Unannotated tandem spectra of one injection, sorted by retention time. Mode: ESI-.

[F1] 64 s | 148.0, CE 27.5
73.1  1%
100.0  37%
103.0  1%
103.8  2%
118.9  5%
120.0  6%
120.9  7%
129.0  13%
130.1  8%
148.1  100%

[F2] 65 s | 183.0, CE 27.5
165.0  100%

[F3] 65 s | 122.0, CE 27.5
77.9  9%
121.9  100%

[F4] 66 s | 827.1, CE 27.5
341.0  23%
424.8  6%
503.1  62%
545.3  16%
587.1  16%
605.0  19%
665.1  100%
707.3  20%
749.1  30%
767.0  25%

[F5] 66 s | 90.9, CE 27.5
59.0  6%
70.9  9%
89.0  4%
90.9  100%

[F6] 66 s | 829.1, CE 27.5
340.9  10%
442.8  8%
503.0  47%
504.1  14%
587.0  9%
665.0  100%
666.0  41%
749.1  17%
750.1  11%
767.0  18%

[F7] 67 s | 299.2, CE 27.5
166.9  100%
167.9  4%

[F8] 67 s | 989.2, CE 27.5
323.1  26%
502.9  9%
587.2  7%
664.9  44%
707.2  14%
749.2  13%
767.0  9%
827.1  100%
869.3  6%
911.3  8%

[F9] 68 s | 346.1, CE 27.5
211.0  100%
212.1  3%

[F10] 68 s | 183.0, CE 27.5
139.0  2%
165.0  100%

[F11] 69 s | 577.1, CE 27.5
179.0  17%
221.1  13%
280.9  5%
341.0  23%
383.1  100%
397.2  33%
415.2  9%
425.0  5%
442.9  8%
487.2  6%

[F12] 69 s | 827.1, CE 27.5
383.2  16%
485.1  29%
503.0  54%
545.3  29%
587.0  23%
604.8  17%
665.1  88%
749.3  100%
767.0  19%
809.0  44%

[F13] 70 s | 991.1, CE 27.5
485.3  52%
486.2  42%
605.1  12%
606.1  12%
665.1  28%
666.0  47%
750.1  18%
827.1  26%
828.1  100%
912.1  32%

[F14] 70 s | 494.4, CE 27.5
161.1  100%
221.2  11%
276.1  6%
412.9  14%
434.3  68%
446.3  9%
449.2  10%
455.2  51%
464.0  90%
485.3  48%

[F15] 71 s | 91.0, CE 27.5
59.0  8%
71.0  9%
89.0  4%
90.9  100%

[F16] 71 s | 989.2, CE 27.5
485.2  39%
503.0  20%
604.9  29%
664.6  13%
665.2  94%
707.3  11%
749.0  34%
827.0  100%
911.1  32%
929.0  14%

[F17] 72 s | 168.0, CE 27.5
124.0  100%
148.0  92%

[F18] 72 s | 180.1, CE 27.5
72.0  3%
93.0  13%
119.0  13%
136.1  12%
162.9  100%
164.0  8%
180.1  13%

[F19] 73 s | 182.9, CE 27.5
139.1  3%
165.0  100%

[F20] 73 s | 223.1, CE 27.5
205.0  27%
205.9  100%

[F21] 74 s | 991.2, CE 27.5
485.2  31%
486.2  26%
606.1  16%
665.1  40%
666.0  74%
750.1  24%
827.1  22%
828.1  100%
912.1  45%
930.1  16%

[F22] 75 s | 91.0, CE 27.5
59.0  7%
71.0  9%
89.0  4%
90.9  100%

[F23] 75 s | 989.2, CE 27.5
383.2  10%
485.2  74%
605.0  22%
665.0  69%
707.3  8%
749.1  25%
767.1  11%
827.1  100%
869.3  9%
911.1  22%

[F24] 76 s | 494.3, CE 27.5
160.9  100%
371.1  18%
413.1  65%
434.2  88%
455.3  66%
461.1  31%
463.9  45%
476.3  30%
478.0  18%
485.2  31%

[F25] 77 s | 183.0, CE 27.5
139.0  5%
165.1  100%

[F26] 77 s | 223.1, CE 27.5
116.0  2%
205.0  32%
206.0  100%

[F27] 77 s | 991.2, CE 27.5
503.0  20%
504.1  19%
665.0  58%
666.1  93%
750.0  37%
768.0  21%
827.0  33%
828.1  100%
912.2  45%
972.2  19%

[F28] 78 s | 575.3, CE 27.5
229.1  8%
321.2  9%
494.3  28%
515.4  100%
531.3  6%
536.2  92%
545.2  81%
551.7  10%
557.0  9%
565.0  65%

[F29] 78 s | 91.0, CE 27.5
59.0  8%
70.9  12%
88.9  4%
90.9  100%

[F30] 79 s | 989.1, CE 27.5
485.2  27%
503.1  25%
545.2  32%
604.9  37%
647.3  18%
665.1  100%
748.9  21%
827.1  93%
911.0  39%
929.1  15%

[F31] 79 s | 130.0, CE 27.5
57.1  1%
58.0  1%
59.0  1%
84.1  1%
85.1  1%
102.0  1%
111.1  1%
112.0  1%
114.0  1%
130.2  100%

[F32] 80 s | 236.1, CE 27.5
191.9  100%

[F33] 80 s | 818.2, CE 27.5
617.4  2%
656.2  16%
677.3  22%
698.2  23%
707.2  21%
737.2  100%
758.3  62%
779.1  74%
788.3  41%
800.4  5%

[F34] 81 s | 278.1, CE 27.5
101.1  7%
116.1  13%
158.1  6%
161.0  11%
188.0  100%
200.2  3%
218.0  13%
230.2  48%
260.0  12%

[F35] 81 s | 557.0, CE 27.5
188.0  14%
230.0  6%
278.0  100%

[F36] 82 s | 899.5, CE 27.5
737.2  60%
737.8  13%
758.4  38%
779.3  33%
788.0  12%
818.2  100%
818.8  27%
839.4  81%
860.4  88%
869.1  45%

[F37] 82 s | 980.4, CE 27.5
779.4  15%
818.2  34%
839.5  20%
860.3  27%
869.3  16%
899.3  100%
920.4  46%
941.3  46%
950.3  18%
950.9  8%

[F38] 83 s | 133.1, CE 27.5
87.1  1%
115.0  1%
133.2  100%

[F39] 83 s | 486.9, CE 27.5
200.1  3%
243.0  100%

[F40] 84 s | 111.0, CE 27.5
111.0  100%

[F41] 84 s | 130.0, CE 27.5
130.0  100%

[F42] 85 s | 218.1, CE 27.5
88.0  100%
146.0  7%

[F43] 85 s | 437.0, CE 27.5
218.1  100%

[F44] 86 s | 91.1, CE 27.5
58.9  7%
70.8  9%
89.0  6%
91.0  100%

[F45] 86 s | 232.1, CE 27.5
79.9  4%
81.0  4%
152.0  100%
153.1  8%

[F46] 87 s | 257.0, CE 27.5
125.0  100%

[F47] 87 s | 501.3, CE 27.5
409.2  8%
421.1  11%
427.2  5%
439.2  13%
453.2  4%
465.1  24%
466.3  4%
471.3  23%
483.2  100%
484.2  22%

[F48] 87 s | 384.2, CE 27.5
129.0  7%
134.0  4%
135.0  100%
136.0  5%
176.0  15%
188.0  26%
248.0  57%
249.1  5%
254.0  15%
283.1  5%

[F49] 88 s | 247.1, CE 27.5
117.9  100%
128.0  50%

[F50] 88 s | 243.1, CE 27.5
156.0  3%
180.1  6%
198.1  100%
199.0  3%
200.2  3%
201.1  15%

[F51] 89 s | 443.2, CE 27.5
326.2  87%
327.1  17%
355.2  12%
357.2  26%
381.2  47%
399.2  70%
400.4  22%
401.2  100%
402.2  23%
425.2  28%

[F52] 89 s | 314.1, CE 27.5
152.0  100%

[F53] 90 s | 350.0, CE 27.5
128.0  13%
145.0  8%
154.9  12%
196.9  11%
221.0  5%
240.1  50%
266.1  9%
272.1  74%
284.2  100%
306.0  30%

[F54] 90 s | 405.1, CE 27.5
225.1  85%
237.2  29%
250.2  30%
325.2  24%
333.3  25%
360.1  100%
361.1  62%
385.6  37%
386.9  31%
388.2  26%

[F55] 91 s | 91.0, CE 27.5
59.0  9%
71.0  10%
89.0  4%
90.9  100%

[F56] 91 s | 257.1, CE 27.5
151.9  6%
167.0  100%
167.9  6%
209.1  5%

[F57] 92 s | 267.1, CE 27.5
135.1  100%

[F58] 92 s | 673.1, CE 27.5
267.1  74%
405.1  100%

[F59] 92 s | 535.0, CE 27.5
267.0  100%

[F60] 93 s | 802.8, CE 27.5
267.1  61%
533.2  4%
535.0  100%

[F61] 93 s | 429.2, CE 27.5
134.9  100%
135.9  3%

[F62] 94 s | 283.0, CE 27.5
150.9  100%
152.0  5%

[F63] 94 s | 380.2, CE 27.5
146.1  3%
200.1  3%
263.1  6%
290.1  3%
308.1  100%
309.1  12%
362.2  18%
363.3  3%

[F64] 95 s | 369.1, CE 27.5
133.9  100%
134.9  4%
282.1  28%

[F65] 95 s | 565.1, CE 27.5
282.0  100%

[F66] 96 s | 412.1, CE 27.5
127.9  6%
135.0  30%
283.0  100%

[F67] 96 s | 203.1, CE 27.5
96.9  3%
121.0  3%
123.0  49%
124.0  3%
160.0  4%
172.9  100%
173.9  7%
203.0  5%

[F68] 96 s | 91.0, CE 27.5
58.9  5%
71.0  10%
88.9  5%
91.0  100%

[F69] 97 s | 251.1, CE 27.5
135.0  100%
136.1  6%
161.0  5%
233.0  3%

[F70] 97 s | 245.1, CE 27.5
130.1  6%
162.0  100%
181.7  2%
200.1  4%
227.0  6%

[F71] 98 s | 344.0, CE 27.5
190.0  42%
233.9  7%
282.1  24%
285.2  3%
299.7  8%
300.3  100%
302.1  7%
326.1  11%

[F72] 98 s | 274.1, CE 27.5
173.1  11%
230.1  100%

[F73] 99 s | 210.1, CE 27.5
192.0  100%

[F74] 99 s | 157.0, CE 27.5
113.0  2%
115.0  100%
139.0  2%
157.1  54%

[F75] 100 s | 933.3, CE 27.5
743.4  6%
761.4  3%
841.4  2%
897.4  5%
915.4  100%
916.4  30%

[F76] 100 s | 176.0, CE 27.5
114.6  1%
129.0  1%
131.2  1%
132.1  1%
132.9  1%
147.1  2%
148.1  7%
149.1  1%
157.0  1%
176.0  100%

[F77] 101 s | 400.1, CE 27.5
194.0  100%
238.0  28%
356.1  66%
382.2  2%

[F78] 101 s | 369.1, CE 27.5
181.1  19%
199.1  60%
202.0  62%
243.0  61%
249.0  18%
261.1  41%
271.1  20%
279.0  20%
296.2  11%
352.1  100%

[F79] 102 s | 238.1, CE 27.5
194.0  100%
195.1  3%

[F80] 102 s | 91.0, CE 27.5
59.0  7%
70.9  11%
89.0  4%
90.9  100%

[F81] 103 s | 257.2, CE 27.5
100.0  12%
125.0  59%
139.1  13%
167.1  15%
194.0  17%
196.1  34%
214.1  21%
238.1  53%
239.1  10%
240.1  100%

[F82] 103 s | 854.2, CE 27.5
272.1  8%
372.2  19%
501.2  58%
581.1  13%
725.1  100%
726.2  5%
836.2  10%

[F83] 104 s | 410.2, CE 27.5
229.0  4%
273.1  5%
290.0  100%
349.2  6%
375.2  3%
392.1  21%
393.1  76%

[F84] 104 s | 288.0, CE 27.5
194.0  5%
208.0  100%
209.1  10%

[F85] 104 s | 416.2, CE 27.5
125.0  100%
158.0  4%
176.0  9%
217.9  4%
230.0  31%
290.0  26%
372.4  4%
373.2  22%
374.2  26%
399.1  10%

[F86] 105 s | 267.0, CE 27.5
194.1  6%
206.0  64%
223.1  15%
250.0  100%
251.0  4%

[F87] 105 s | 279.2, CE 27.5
134.0  2%
144.0  5%
160.0  100%
235.1  6%
261.2  9%

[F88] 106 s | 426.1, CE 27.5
135.0  100%
136.0  5%
157.9  13%
176.0  4%
217.9  8%
229.9  20%
290.1  49%
291.0  8%
383.9  10%
385.1  5%

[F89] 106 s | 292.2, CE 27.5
100.9  5%
130.0  14%
161.1  6%
172.1  4%
202.0  100%
214.1  3%
232.1  10%
244.1  44%
274.0  9%

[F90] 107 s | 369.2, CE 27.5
181.0  13%
199.0  35%
202.1  31%
243.0  33%
249.1  13%
261.0  29%
271.2  11%
279.2  8%
296.2  7%
352.0  100%

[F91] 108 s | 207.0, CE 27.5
190.0  100%

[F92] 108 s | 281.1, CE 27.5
134.9  100%
136.0  6%
149.0  3%
191.1  8%
201.1  3%
231.0  2%
248.5  2%
249.1  7%
263.2  6%

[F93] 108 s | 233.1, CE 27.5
80.9  4%
97.0  3%
153.0  100%
154.0  7%

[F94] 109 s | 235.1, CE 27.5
81.0  4%
82.9  3%
96.8  3%
99.0  2%
153.0  81%
153.9  100%
155.0  11%

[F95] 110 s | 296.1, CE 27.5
133.0  9%
149.9  100%
150.9  7%
164.1  5%
190.9  4%
206.0  14%
264.1  5%
278.1  5%

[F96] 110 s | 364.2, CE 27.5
217.2  3%
277.1  100%
278.2  9%

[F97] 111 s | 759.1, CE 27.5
333.2  2%
719.1  6%
727.9  18%
728.6  19%
735.3  2%
737.1  5%
741.0  100%
742.0  14%
750.0  35%

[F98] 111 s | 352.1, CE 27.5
308.1  100%
334.2  3%

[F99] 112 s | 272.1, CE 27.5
192.1  100%
193.0  9%

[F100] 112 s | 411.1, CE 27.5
128.0  100%
134.0  69%
281.2  2%
282.1  17%

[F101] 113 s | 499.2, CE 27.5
179.1  4%
210.0  4%
226.1  8%
254.0  13%
272.1  100%
481.2  2%

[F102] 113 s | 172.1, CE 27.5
73.0  3%
153.3  6%
154.0  100%
172.1  29%

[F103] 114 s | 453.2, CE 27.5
187.1  3%
213.0  3%
221.0  6%
231.0  100%
337.2  7%
435.1  4%

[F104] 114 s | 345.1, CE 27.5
171.0  15%
172.0  100%
269.2  3%

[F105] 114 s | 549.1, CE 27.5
190.1  33%
192.1  15%
196.1  30%
310.1  21%
343.2  13%
352.0  62%
353.2  10%
354.2  56%
358.1  79%
387.1  100%

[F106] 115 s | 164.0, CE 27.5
147.1  100%
163.9  23%

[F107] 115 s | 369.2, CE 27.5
190.0  19%
207.0  10%
243.0  10%
258.9  19%
261.2  25%
279.1  28%
333.2  61%
351.1  100%
352.0  11%
369.0  9%

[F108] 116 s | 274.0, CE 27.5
192.1  6%
194.1  100%
195.1  3%

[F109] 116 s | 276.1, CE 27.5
192.1  5%
193.1  11%
194.0  45%
195.0  100%
196.0  10%

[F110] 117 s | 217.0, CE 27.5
80.0  6%
80.9  16%
96.9  2%
137.0  100%
138.1  8%
217.0  8%

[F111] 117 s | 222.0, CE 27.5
178.0  100%

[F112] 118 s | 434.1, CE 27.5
192.0  29%
193.2  3%
241.0  100%
242.1  4%
272.0  2%
354.1  68%
355.3  14%
390.1  2%
416.0  3%

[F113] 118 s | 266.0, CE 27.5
134.0  100%
222.0  3%

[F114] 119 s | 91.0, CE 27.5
59.0  6%
70.9  9%
88.9  6%
90.9  100%

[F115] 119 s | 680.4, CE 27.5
194.1  6%
221.0  14%
383.2  20%
407.2  18%
485.1  100%
486.1  14%
586.3  7%
663.0  55%
671.8  32%
672.5  14%

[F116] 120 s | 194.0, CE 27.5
121.0  10%
123.1  2%
138.9  3%
148.9  100%
149.9  6%
166.0  7%
167.1  2%
179.0  34%
180.0  3%
194.0  73%

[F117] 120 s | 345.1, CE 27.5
263.1  20%
265.0  100%
266.1  13%

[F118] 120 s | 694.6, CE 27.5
561.2  9%
574.1  5%
583.1  59%
584.0  8%
663.7  24%
664.4  7%
671.1  9%
676.5  26%
677.4  6%
685.5  100%

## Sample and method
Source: Rattus norvegicus
MS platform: Thermo Q Exactive Orbitrap
Preparation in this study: Brain hemisphere flash frozen in liquid nitrogen; reversed phase ACE Excel 2 C18-PFP column (100 x 2.1 mm, 2 um); Thermo Q Exactive Orbitrap, positive and negative modes.
Material: brain tissue
Method: negative mode, reversed phase C18-PFP
Sample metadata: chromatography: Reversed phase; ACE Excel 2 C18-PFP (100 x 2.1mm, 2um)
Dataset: Cocaine administration and withdrawal
Repository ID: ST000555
